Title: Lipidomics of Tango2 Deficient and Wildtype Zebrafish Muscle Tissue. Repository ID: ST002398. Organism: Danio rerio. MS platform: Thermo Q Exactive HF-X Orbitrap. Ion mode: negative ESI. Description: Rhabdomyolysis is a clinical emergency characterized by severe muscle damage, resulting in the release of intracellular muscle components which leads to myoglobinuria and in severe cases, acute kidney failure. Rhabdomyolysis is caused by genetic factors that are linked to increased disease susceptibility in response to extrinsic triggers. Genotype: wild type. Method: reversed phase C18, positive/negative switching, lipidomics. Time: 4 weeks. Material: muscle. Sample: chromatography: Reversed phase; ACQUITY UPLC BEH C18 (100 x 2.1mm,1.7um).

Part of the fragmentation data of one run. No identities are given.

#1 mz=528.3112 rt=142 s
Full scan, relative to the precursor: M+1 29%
strong (>30%): 303.2334 160.8417
medium (5-30%): 60.9179 78.9580 168.0426 224.0691 528.3066 297.2516 238.7257 374.9405
weak (<5%): 165.8014

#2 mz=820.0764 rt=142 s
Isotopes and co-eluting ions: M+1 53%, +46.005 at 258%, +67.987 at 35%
strong (>30%): 820.0765
medium (5-30%): 321.9071 261.0103 138.9279 743.1502 556.7566 652.5905 480.4605

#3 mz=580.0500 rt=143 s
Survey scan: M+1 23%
strong (>30%): 580.0503
medium (5-30%): 367.0360
weak (<5%): 219.1295 560.0408 559.0330 491.0489 218.9788 140.8865 196.1786

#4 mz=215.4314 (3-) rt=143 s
strong (>30%): 125.8724
medium (5-30%): 157.8625 194.9875
weak (<5%): 170.8700 126.8803 166.9923 219.1236 127.8693 182.8587 159.0422

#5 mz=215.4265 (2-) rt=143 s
strong (>30%): 125.8724
medium (5-30%): 157.8624 194.9880 217.2623 126.8802 166.9920
weak (<5%): 170.8709 197.1178 159.0425 128.9952 153.1281 195.0062 182.8583 122.8934

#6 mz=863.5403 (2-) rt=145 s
strong (>30%): 215.5672 435.0188 215.5410
medium (5-30%): 301.6600 650.0503 367.0128 213.0135 475.0320 629.0333

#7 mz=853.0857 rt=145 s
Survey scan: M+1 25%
strong (>30%): 853.0878 60.9151
medium (5-30%): 702.6218 445.3380 560.1578 240.0533 199.8833 213.0132

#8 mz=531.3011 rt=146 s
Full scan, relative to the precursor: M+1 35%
strong (>30%): 531.3005
medium (5-30%): 96.9593
weak (<5%): 162.8388 163.9829 100.9981 65.0481

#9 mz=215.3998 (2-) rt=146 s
strong (>30%): 125.8724
medium (5-30%): 157.8625 126.8804 194.9872
weak (<5%): 166.9920 122.8934 170.8703 182.8591 127.8694 219.1446 197.1192

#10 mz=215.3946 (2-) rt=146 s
strong (>30%): 125.8724
medium (5-30%): 157.8625 126.8799 194.9875 218.7068
weak (<5%): 166.9922 170.8704 122.8937 182.8588 195.0060 60.5757 127.8694 153.1277

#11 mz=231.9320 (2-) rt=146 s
strong (>30%): 175.9415 99.9249 127.8695 187.9419 143.9514 116.9276 186.9345 115.9201 181.8965 142.9435 100.9326 129.9359
medium (5-30%): 218.6882 84.9378 204.8844 144.9230 134.0465 159.8595 218.9237 159.0416 113.9405 157.9308 60.5748 186.9190 218.7140 185.9496 186.8730 147.9462 160.0449 128.8775 141.9351
weak (<5%): 71.2817 122.8337 117.6877

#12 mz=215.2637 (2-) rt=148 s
strong (>30%): 125.8725
medium (5-30%): 157.8626 194.9871 126.8804
weak (<5%): 170.8705 166.9923 182.8590 122.8936 153.1276 195.0069

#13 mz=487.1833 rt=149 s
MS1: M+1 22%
strong (>30%): 259.1067 73.0397 487.1843
medium (5-30%): 219.0359 85.0398 173.0583
weak (<5%): 301.1163 426.9882 317.1597 162.8376 202.1233 77.9541

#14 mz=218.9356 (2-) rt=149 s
strong (>30%): 174.9895 215.3817 160.8415 201.8347 198.9995 129.8661 178.9930 198.9815 170.9872 215.3553
medium (5-30%): 202.8874 190.9920 175.0368 132.9900 154.9918 60.8285 158.8932 184.8753 128.8703 201.8791 166.8656 127.8688 161.8566

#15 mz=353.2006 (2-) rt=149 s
strong (>30%): 353.2052
medium (5-30%): 96.9593 216.7425 216.7159
weak (<5%): 332.9945 146.9378 60.6691 102.9475 266.9845 292.9803 264.9885 312.9857 78.5520 172.1925 160.4529 128.5297

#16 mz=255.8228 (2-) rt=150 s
strong (>30%): 219.8455

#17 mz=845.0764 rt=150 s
strong (>30%): 216.9295 845.0725
medium (5-30%): 325.1862 301.7054 129.9936 202.1045 358.4183 197.1476 169.0750

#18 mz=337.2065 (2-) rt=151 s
strong (>30%): 337.2065 96.9592
weak (<5%): 316.9870 60.9247 266.9856 122.9749 79.9563 143.3411 161.8188 354.9833 82.7999 53.7486 107.4541

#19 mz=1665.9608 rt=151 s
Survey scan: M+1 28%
strong (>30%): 712.2998 1305.9730 418.9688 155.6343 481.3100 236.5367 234.1909 243.4597 194.7004 163.7393 163.7237

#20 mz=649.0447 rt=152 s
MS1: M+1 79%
strong (>30%): 649.0463
medium (5-30%): 435.0237 215.0710 215.0974
weak (<5%): 629.0423 580.0496 367.0172 347.0132 213.0151 327.0031 60.9204 387.0269 434.0309 60.9235 170.0808 352.8170 436.0323 415.0030

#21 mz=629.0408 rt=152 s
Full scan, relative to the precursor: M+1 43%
strong (>30%): 629.0393
medium (5-30%): 215.0565 215.0925
weak (<5%): 60.9203 162.8385 301.7057 215.0269 215.1222 609.0361 337.2834 60.9175 214.9728 243.7973 215.1495 294.0551 551.0778 327.0066

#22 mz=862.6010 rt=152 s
strong (>30%): 219.0462 213.0133
medium (5-30%): 436.0809 179.0652 117.9285 168.8394 437.8978 189.7841 263.1827

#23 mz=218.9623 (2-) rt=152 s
strong (>30%): 174.9896 160.8419 201.8341 199.0003 198.9814 170.9867 178.9925
medium (5-30%): 129.8664 184.8765 201.8788 190.9926 175.0371 202.8862 181.8971 60.9222 179.0108 166.8654

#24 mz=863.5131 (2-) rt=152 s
strong (>30%): 435.0190 580.0518 213.0127 702.2173 367.0139

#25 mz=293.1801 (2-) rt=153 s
strong (>30%): 293.1798 96.9592
weak (<5%): 272.9970 252.9902 301.6604 60.9175 164.8352 244.9830

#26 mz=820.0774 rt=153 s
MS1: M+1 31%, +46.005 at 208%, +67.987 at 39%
strong (>30%): 820.0718 218.1438
medium (5-30%): 129.0648 534.1642 422.0159 606.6482 386.2362 61.0494 232.9768

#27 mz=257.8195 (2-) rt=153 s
strong (>30%): 221.8425 219.8454
weak (<5%): 257.8195

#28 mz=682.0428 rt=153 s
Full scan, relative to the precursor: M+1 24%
strong (>30%): 453.0332 682.0449 213.0148 215.9821
medium (5-30%): 143.0104 650.0551 215.9559 123.1662
weak (<5%): 105.1324 449.0143 413.7275 269.8530 108.9170

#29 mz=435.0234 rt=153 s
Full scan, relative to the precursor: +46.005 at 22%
strong (>30%): 435.0233
weak (<5%): 415.0214 215.9769 215.9501 347.0112 327.0035 367.0229 395.0065 233.0076 162.8395 115.8923

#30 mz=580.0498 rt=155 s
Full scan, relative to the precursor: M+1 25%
strong (>30%): 580.0500
medium (5-30%): 367.0366
weak (<5%): 559.0345 560.0493 491.0444 540.0333 336.8099 319.0354 478.2076 577.6280
